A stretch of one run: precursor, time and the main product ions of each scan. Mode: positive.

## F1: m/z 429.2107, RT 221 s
105.0330:11 121.1005:17 123.0433:11 177.1244:12 226.1166:11 227.1245:37 253.1073:12 383.1412:12 383.1738:19 427.1949:100

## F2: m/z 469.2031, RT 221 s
225.1191:10 227.0975:12 246.1412:8 251.1263:9 261.1109:10 283.1545:8 417.2491:8 467.2158:9 467.2665:23 469.2053:100

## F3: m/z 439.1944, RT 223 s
233.0712:7 335.1809:6 403.2343:6 405.2632:9 420.2930:6 437.0898:7 437.2166:21 437.2544:32 437.2847:32 439.1932:100

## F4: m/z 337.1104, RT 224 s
99.0441:8 107.0521:6 127.0786:6 135.0775:7 167.0699:15 295.0999:7 319.1551:8 324.1302:7 335.1389:15 335.1816:100

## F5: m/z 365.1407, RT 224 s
163.0773:3 207.1177:2 243.0954:2 293.1960:2 318.8649:2 347.1836:2 363.1283:3 363.1779:3 363.2123:5 365.1356:100

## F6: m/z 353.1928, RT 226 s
123.0797:10 149.1020:10 191.1010:10 209.1197:11 247.1304:11 249.8151:10 289.0815:10 351.1724:27 351.2151:100 353.1931:84

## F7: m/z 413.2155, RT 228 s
77.0438:8 99.0450:9 143.1086:15 149.0590:21 179.1032:9 379.2481:10 393.2347:8 411.1945:40 411.2892:9 413.2187:100

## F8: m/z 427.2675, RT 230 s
105.0357:3 116.8641:2 139.0724:3 157.1011:3 226.1017:2 285.1410:3 377.1276:3 401.1466:3 425.2193:12 427.2661:100

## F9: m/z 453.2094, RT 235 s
165.0919:4 209.0774:12 245.1373:3 265.1033:3 335.1811:5 414.2570:3 433.2661:3 450.2507:3 451.2643:31 453.2100:100

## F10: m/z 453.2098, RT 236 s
95.0866:8 109.1001:7 149.0641:7 197.0844:7 209.0841:12 251.1252:7 335.1804:11 450.2607:9 451.2664:53 453.2082:100

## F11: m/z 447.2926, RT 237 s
97.1015:6 123.0827:7 147.1183:6 163.0748:5 227.1243:10 413.2161:7 431.2398:7 444.2138:4 445.2447:9 447.2887:100

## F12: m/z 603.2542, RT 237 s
239.1238:4 261.1113:30 363.1752:7 365.1362:100 366.1380:11

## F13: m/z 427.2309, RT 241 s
207.1384:4 239.1289:4 285.0765:4 385.1761:4 387.1990:5 391.2125:5 411.2359:3 425.2140:11 425.2523:10 427.2277:100

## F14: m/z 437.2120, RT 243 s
125.0979:9 155.0407:8 241.1433:7 245.0740:7 281.1637:7 369.2050:9 377.1680:10 435.2328:55 435.2711:77 437.2139:100

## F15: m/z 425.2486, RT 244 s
95.0870:17 163.0752:23 203.1118:17 209.1161:18 238.0850:15 405.1666:16 406.6597:20 423.1619:18 423.2310:17 425.2495:100

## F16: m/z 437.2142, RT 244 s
173.1134:11 175.1451:11 203.0649:8 387.1987:9 401.2238:21 435.1604:10 435.2053:24 435.2411:55 435.2701:95 437.2158:100

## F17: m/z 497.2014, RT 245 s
157.0878:13 163.1207:22 244.1404:12 245.1465:13 261.1161:35 437.1725:13 451.2609:13 494.2624:13 495.2525:26 497.2005:100

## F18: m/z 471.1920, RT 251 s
227.0625:13 245.0705:46 263.0536:11 263.0815:40 301.0942:24 319.1102:12 455.2429:9 468.2266:10 469.2355:9 471.1898:100

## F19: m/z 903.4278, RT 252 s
227.0606:5 245.0696:13 263.0805:8 301.0966:13 319.1055:6 471.1910:100 472.1941:25 473.1942:6 903.4251:9

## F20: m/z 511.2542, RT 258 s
109.0640:4 143.1051:4 214.0814:3 283.0865:4 347.2086:4 360.1183:4 508.3611:4 509.2548:7 509.3056:8 511.2521:100

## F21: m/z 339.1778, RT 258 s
337.1049:100 339.1768:16

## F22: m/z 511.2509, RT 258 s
155.1095:11 170.1097:6 180.1545:9 207.0810:7 223.1012:9 291.1059:13 344.6907:8 508.2600:11 509.2690:35 511.2489:100

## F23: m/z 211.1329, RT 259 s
81.0331:5 95.0844:6 105.0331:16 119.0842:6 131.0783:5 149.0322:6 149.0593:81 175.1148:6 193.1210:28 211.1311:100

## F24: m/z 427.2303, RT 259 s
189.1187:9 217.0489:8 226.0700:6 229.0758:8 291.1613:7 303.0858:6 351.1401:7 411.2481:8 425.2141:19 427.2314:100

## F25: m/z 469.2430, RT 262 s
125.0951:6 261.1147:8 269.1732:7 310.1815:6 453.2513:6 467.0049:6 467.1663:6 467.2244:55 467.3036:16 469.2410:100

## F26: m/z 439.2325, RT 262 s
95.0869:5 111.0781:5 227.1209:5 286.1065:5 331.1467:5 337.0999:5 423.2247:4 437.2151:14 437.2542:15 439.2315:100

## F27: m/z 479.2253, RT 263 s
99.0474:6 124.0858:5 145.0980:4 319.1497:4 358.2392:6 476.2888:5 477.2005:8 477.2503:10 477.2774:8 479.2265:100

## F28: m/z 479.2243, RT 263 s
211.1078:9 233.0800:6 273.1477:7 321.1559:8 443.2854:9 476.2726:7 477.2031:6 477.2575:24 477.2782:26 479.2258:100

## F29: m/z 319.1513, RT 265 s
95.0888:15 139.0793:8 149.0593:15 151.0724:11 159.0546:9 211.1702:8 241.0734:9 297.1133:9 317.1745:9 319.1501:100

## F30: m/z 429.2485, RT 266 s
125.0974:8 163.1127:8 189.1234:7 203.1283:9 227.1300:7 241.1409:13 395.2821:10 413.2379:8 427.2570:13 429.2483:100

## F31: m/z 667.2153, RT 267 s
337.1050:53 338.1043:13 353.1003:100 353.2340:5 354.1025:22

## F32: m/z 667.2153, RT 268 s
337.1055:48 338.1038:14 353.0393:6 353.0988:100 353.2296:7 354.1019:13

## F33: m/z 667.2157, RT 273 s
227.1423:7 335.1820:20 337.1048:100 338.1104:19 339.1066:7 353.1005:68 353.1934:8 354.1053:7 609.2552:7 665.3678:10

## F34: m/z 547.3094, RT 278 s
189.1087:16 199.0969:16 227.1279:31 233.0758:41 337.1003:100 338.1068:32 387.2250:20 401.2186:27 529.3109:29 545.3329:30

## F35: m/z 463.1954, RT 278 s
95.0457:5 175.1073:6 208.0639:6 227.1260:7 256.1564:6 271.1023:8 385.1760:5 461.2487:10 461.2963:11 463.1925:100

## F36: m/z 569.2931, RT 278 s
227.1327:11 265.1405:8 294.1623:8 409.2224:10 423.1988:11 566.2731:8 567.2806:27 567.3495:8 567.3878:14 569.2947:100

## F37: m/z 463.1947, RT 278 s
111.0880:6 159.1173:5 160.1155:7 165.0885:8 327.1495:7 328.1988:6 348.1162:7 445.1049:5 461.2829:13 463.1952:100

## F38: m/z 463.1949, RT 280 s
201.1315:8 245.1377:11 347.1068:16 362.2682:9 363.1761:7 419.1475:9 425.2372:7 426.2589:8 461.2156:8 463.1967:100

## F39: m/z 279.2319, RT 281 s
91.0545:12 95.0820:11 123.1175:18 133.1079:10 135.1224:12 167.1060:14 173.1319:13 191.1432:10 223.1710:15 279.2295:100

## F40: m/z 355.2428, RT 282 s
107.0865:9 149.0677:7 181.1237:9 189.1096:8 199.0885:10 255.1783:8 292.1685:8 317.1841:9 353.2277:12 355.2453:100

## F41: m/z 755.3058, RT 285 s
145.1023:14 235.1523:14 365.1991:13 456.2144:16 515.2213:23 635.2666:18 636.3163:11 695.2839:14 751.4302:12 755.2974:100

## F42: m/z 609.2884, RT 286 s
209.0786:5 337.1018:12 337.2355:8 366.1410:5 421.1829:5 423.2041:14 424.2100:6 435.1968:6 607.3268:14 609.2892:100

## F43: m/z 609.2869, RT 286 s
335.1756:11 337.1053:17 337.2259:8 338.1087:7 365.1377:10 421.1823:8 423.1951:8 607.3001:16 607.3330:11 609.2882:100

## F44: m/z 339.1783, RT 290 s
337.1046:100 339.1772:10

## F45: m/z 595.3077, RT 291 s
209.0771:6 279.1574:84 280.1588:12 281.1312:6 337.1044:73 338.1114:12 407.2006:10 592.4105:10 593.3425:26 595.3098:100

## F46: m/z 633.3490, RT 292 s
89.0612:28 125.0975:51 227.1302:76 337.1062:51 365.2212:29 397.2252:42 415.2379:63 445.2437:100 569.3204:27 631.2979:41

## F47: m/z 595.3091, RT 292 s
125.0945:13 149.0575:11 279.1307:10 279.1589:22 281.1724:9 337.1038:35 592.3074:10 592.4056:17 593.3240:33 595.3066:100

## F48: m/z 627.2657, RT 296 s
83.0872:19 227.1322:15 235.1608:14 314.6722:18 595.4404:15 624.3026:15 625.2556:16 625.3044:23 625.3525:48 627.2642:100

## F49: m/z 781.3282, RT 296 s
157.1026:17 257.0760:15 461.5478:18 661.2894:18 721.3727:19 722.3102:18 777.4114:22 778.5107:15 779.4033:18 781.3203:100

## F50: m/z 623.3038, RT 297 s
125.0945:4 209.0795:7 307.1884:4 337.1059:10 435.2016:7 436.2034:5 437.2151:10 621.2795:4 621.4173:41 623.3040:100

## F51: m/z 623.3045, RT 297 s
125.0961:3 209.0781:4 227.1312:3 307.1893:3 337.0993:4 435.1981:7 437.2233:4 438.2211:3 621.4145:12 623.3047:100

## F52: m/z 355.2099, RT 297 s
105.0330:8 153.0222:4 165.1281:4 185.1168:4 191.0724:4 237.1062:4 335.1938:7 353.2000:7 353.2299:9 355.2086:100

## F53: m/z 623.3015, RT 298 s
209.0766:5 307.1948:12 337.1067:9 435.2018:4 437.2225:9 443.3603:4 621.2099:4 621.3212:6 621.4132:13 623.3012:100

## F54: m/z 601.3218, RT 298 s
123.0767:19 227.1265:60 337.1072:17 397.2208:19 413.2175:34 415.2278:21 583.3112:100 598.2610:15 598.3357:21 599.3289:36

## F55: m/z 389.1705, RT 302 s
89.0622:11 124.1205:13 125.0972:12 189.1056:15 244.1239:14 246.1291:15 355.2906:19 370.2578:20 387.2514:18 389.1747:100

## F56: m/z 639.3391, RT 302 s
227.1247:18 337.1076:38 415.2029:14 437.2148:17 540.2981:16 635.4500:30 636.3186:18 636.4299:61 637.3230:43 639.3358:100

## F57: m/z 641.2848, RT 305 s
227.1275:21 245.0649:21 263.0819:34 324.1393:26 337.1050:62 338.1075:20 453.1791:29 471.1903:17 639.3320:23 641.2887:100

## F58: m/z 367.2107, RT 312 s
249.1489:6 365.1355:100 365.2029:4 365.2359:16 367.2073:40

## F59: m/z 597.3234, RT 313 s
189.1239:3 290.8008:3 337.1032:8 353.1920:3 563.3282:3 594.2867:3 594.3304:8 595.3065:38 595.3736:5 597.3243:100

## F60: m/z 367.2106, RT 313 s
105.0321:4 365.1376:100 365.1898:8 365.2347:14 367.2105:25

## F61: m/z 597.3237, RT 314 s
125.0976:9 281.1365:9 337.1047:10 437.2101:8 488.0267:8 513.2595:8 569.3360:10 594.3163:12 595.3172:66 597.3283:100

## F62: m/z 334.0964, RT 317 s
105.0335:13 149.0595:100 150.0635:14 215.0220:5 334.0967:24

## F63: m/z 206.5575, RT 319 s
77.0379:20 105.0340:100 148.0826:13 160.9935:31 165.1148:29 166.0986:12 195.0466:28 196.9772:8 197.0135:35 204.0502:9

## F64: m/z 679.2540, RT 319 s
337.1053:64 338.1073:12 365.1357:100 365.2282:6 366.1383:29 366.2356:5 367.1400:5 677.4452:6

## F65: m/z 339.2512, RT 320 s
337.1050:100 339.2503:16

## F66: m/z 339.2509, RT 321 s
337.1047:100 339.2505:13

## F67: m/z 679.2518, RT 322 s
337.1050:45 338.1068:9 365.1357:100 366.1384:22 367.1418:4

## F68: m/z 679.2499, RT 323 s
337.1045:55 338.1068:9 365.1360:100 366.1380:20

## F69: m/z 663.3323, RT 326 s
249.1133:5 337.1043:100 337.2358:16 338.1072:9 349.1987:23 351.2094:5 353.0987:6 475.2339:6 663.3338:60

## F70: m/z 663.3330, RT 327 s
233.0766:9 249.1110:6 337.1040:100 337.2353:39 338.1070:11 349.1989:24 353.0988:8 437.2141:6 475.2256:7 663.3350:37

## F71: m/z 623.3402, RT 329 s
209.1135:6 337.0935:5 365.1358:8 435.2371:9 443.3578:4 620.3281:3 621.3218:8 621.3682:9 621.4244:3 623.3401:100

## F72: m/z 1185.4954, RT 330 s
131.0872:4 705.3035:3 885.3973:4 945.4093:7 1062.9403:4 1065.4504:11 1066.4454:8 1125.4679:9 1126.4702:3 1185.4883:100

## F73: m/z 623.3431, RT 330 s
246.9579:11 271.1341:13 337.1051:25 365.1385:20 437.2229:11 603.3932:11 620.3312:15 621.3286:23 621.3828:17 623.3344:100

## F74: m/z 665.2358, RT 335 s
337.1046:76 338.1074:14 351.1202:100 352.1230:22 353.1251:5

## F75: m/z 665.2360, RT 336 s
337.1047:78 338.1071:11 351.1217:100 352.1223:19

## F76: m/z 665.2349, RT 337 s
337.1044:63 338.1045:17 351.1194:100 352.1247:23 663.3619:6 663.4476:5

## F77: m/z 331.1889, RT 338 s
149.0594:66 150.0636:3 163.0752:7 331.1878:100

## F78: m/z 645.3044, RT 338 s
149.0584:8 331.1877:100 332.1921:30 333.2038:30 335.2218:13 337.0609:6 337.1051:89 337.2356:8 338.1094:20 365.1422:6

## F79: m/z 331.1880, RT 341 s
105.0291:5 125.1337:4 129.0569:4 149.0596:88 163.0746:5 209.1436:4 295.2296:7 325.1407:4 331.1851:100

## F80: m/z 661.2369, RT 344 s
181.0786:11 243.0930:13 284.1729:10 319.2260:12 337.1029:100 338.1093:10 347.1586:38 365.1394:30 659.3583:21 659.4214:15

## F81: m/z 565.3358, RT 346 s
93.0769:14 227.1292:17 274.0916:15 293.2101:27 330.2480:17 409.3457:13 544.6647:15 562.3453:21 563.3469:68 565.3311:100

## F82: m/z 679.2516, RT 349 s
337.1040:100 338.1076:23 365.1361:65 366.1397:16

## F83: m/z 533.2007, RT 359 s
105.0333:25 149.0616:10 163.0758:41 197.0149:6 301.1120:7 362.1278:100 363.1312:10 399.1148:10 503.1409:19 504.1409:8

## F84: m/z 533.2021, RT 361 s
105.0340:12 163.0760:22 215.0223:5 301.1111:4 362.1293:100 363.1318:14 399.1142:10 503.1391:17 504.1443:6 521.1497:7

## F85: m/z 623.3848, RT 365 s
89.0593:75 133.0843:72 177.1122:30 188.1010:25 247.2050:24 321.2419:98 322.2427:85 621.3758:25 621.3964:25 623.3821:100

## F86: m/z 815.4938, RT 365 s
87.0429:5 89.0582:13 133.0858:11 247.2074:7 291.2348:6 495.2535:4 811.5329:4 813.0097:37 813.5127:35 815.4900:100

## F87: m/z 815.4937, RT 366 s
89.0604:9 133.0854:9 166.0896:5 177.1118:4 247.2050:4 291.2304:4 805.0049:3 813.0137:53 813.5132:45 815.4902:100

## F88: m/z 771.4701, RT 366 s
89.0593:11 133.0851:10 165.0924:4 177.1112:7 243.1524:4 247.2079:6 291.2339:5 768.9869:49 769.4854:38 771.4633:100

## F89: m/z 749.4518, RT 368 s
89.0593:7 121.0659:3 133.0856:7 177.1124:5 247.2042:4 291.2320:3 451.2253:4 746.9722:40 747.4716:38 749.4501:100

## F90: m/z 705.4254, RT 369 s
89.0597:7 133.0854:9 177.1122:8 221.1385:5 365.1364:9 694.4333:5 694.9362:5 702.9448:46 703.4470:36 705.4238:100

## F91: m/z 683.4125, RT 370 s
89.0597:8 133.0853:12 177.1126:6 247.2065:5 291.2317:6 366.1441:4 672.9251:4 680.9340:43 681.4332:25 683.4114:100

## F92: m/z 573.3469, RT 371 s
89.0594:12 133.0848:12 177.1119:11 291.2317:5 562.3537:8 562.8520:5 570.3362:5 570.8665:19 571.3687:16 573.3451:100

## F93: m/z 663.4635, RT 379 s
89.0605:5 133.0856:3 177.1122:2 184.0730:27 185.0754:3 365.1352:31 366.1387:8 661.4540:23 661.8986:3 663.4645:100

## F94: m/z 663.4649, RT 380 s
133.0825:2 184.0727:7 337.1029:2 353.1906:1 365.1376:14 366.1390:2 502.3676:2 661.4542:12 661.9012:1 663.4658:100

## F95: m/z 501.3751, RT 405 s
117.0910:3 133.0859:2 175.1381:2 235.0914:2 443.3380:1 471.8302:1 483.3418:1 499.1769:2 499.3550:5 501.3727:100

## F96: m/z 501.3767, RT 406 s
89.0602:1 117.0897:1 182.1662:1 233.1849:1 407.7489:1 443.3399:2 444.3434:1 499.3216:1 499.3694:1 501.3737:100

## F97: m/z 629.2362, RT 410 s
133.0844:8 261.1089:16 337.1061:17 338.1066:7 409.1223:17 410.1244:7 507.2008:6 611.4665:8 627.4169:8 629.2350:100

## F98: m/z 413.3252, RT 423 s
107.0893:1 109.1008:1 123.1193:1 149.0611:1 377.2992:1 393.3371:1 397.3138:1 411.3163:1 411.3600:12 413.3247:100

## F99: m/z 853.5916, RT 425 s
227.1312:5 337.1560:4 735.5145:3 809.0089:3 849.5150:8 849.6317:6 850.5808:4 850.6315:3 851.5371:10 853.5880:100

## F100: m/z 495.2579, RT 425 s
149.0891:9 209.0755:10 211.0957:11 379.3296:10 383.1329:26 419.2344:15 439.1935:25 492.3419:17 493.3446:25 495.2567:100

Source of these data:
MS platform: maXis
Sample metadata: run type: blank
Data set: Danone fermentation study
Accession: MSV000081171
